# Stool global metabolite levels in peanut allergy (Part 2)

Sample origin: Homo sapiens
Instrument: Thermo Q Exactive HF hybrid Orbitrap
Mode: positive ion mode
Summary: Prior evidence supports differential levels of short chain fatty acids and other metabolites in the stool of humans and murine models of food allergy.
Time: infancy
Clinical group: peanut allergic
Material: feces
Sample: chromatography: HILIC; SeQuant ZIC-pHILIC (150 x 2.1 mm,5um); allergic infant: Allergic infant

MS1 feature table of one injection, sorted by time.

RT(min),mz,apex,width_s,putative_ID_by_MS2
15.76,104.1075,2.5e8,27,
15.76,114.0917,1.5e8,30,
15.76,132.1153,7.1e6,30,
15.78,261.2271,1.2e6,18,
15.80,104.0885,1.4e6,7,
15.82,131.0911,5.7e6,6,
15.82,131.1454,4.7e6,22,
15.86,131.0914,4.5e6,4,
15.90,131.1457,4.4e6,7,
15.90,131.0918,3.6e6,6,
15.94,74.0972,3.6e6,28,
16.05,131.0915,1.7e6,16,
16.12,136.0970,2.6e6,24,
16.16,161.1287,4.3e6,19,
16.18,175.1442,1.2e7,18,C8H19N2O2+
16.29,166.1076,1.4e7,26,
16.29,159.1495,2.1e6,38,
16.41,268.1392,1.6e6,16,C10H22NO7+
16.46,203.1505,2.3e7,25,
16.49,265.1119,7.7e6,39,Thiamine; C12H17N4OS [M]+
16.49,162.0765,1.2e6,45,C6H12NO4+
16.51,232.1660,1.3e6,13,
16.66,180.0870,2.3e6,48,
16.79,152.0920,2.5e6,34,
16.87,117.1027,1.7e6,22,
16.89,138.0916,7.5e7,58,C8H12NO+
16.92,121.0652,6.6e7,58,C8H9O+
16.96,182.1025,2.2e7,42,
17.29,189.1600,4.4e7,22,
17.34,322.0773,1.9e6,10,C11H16NO10+
17.40,104.1076,6.4e6,28,
17.43,186.1241,3.1e6,22,C8H16N3O2+
17.56,116.0711,7.9e6,26,
17.58,133.0974,2.7e7,26,
17.60,115.0871,2.0e6,22,
18.05,246.1815,3.8e7,26,
18.05,173.1400,1.4e7,31,
18.07,216.1346,2.4e6,25,
18.10,117.1027,2.7e6,26,
18.10,100.0763,1.8e6,38,
18.21,90.0920,6.5e6,29,
18.31,161.1287,1.8e6,21,
18.36,209.1288,1.2e6,20,
18.47,133.5845,1.8e6,33,
18.53,266.1613,3.9e6,34,C12H20N5O2+
18.71,128.9538,2.1e6,93,
18.89,112.0874,4.7e6,54,
19.06,255.0977,1.4e6,25,
19.28,169.0950,4.5e6,25,
19.28,191.1029,1.5e6,23,
19.30,147.1130,8.0e7,24,
19.30,130.0865,1.2e7,24,
19.37,155.1271,3.0e6,21,
19.39,132.1134,2.4e7,28,
19.39,115.0870,4.5e6,26,
19.39,84.0815,3.2e6,38,
19.62,159.1494,3.0e6,91,C8H18N2O [M+H]+
19.62,118.0867,1.9e6,5,
19.62,146.1179,1.2e6,5,
19.68,173.1651,2.9e6,68,
20.25,100.1127,3.1e6,61,
20.38,175.1192,2.8e7,32,
20.42,185.1274,1.4e7,31,
20.42,188.1759,4.8e6,175,C9H22N3O+
20.64,214.1300,3.1e6,31,
20.77,244.1407,2.2e6,29,
21.01,189.1348,1.5e6,23,
21.03,123.0407,1.2e6,676,
21.80,132.1134,5.4e6,38,
22.93,139.0181,2.0e6,689,
26.33,128.9538,9.2e6,34,
26.33,168.9462,2.1e6,48,
27.30,84.9120,1.2e6,27,
27.35,144.9277,1.3e6,18,
27.70,138.9196,2.0e6,24,
27.70,78.9564,1.6e6,48,
27.72,79.9904,1.3e6,14,
27.74,96.9283,3.3e6,25,
27.76,94.9302,2.0e7,27,
27.76,176.8755,1.5e7,22,
27.78,160.9015,5.0e6,35,
27.78,250.0510,2.2e6,37,
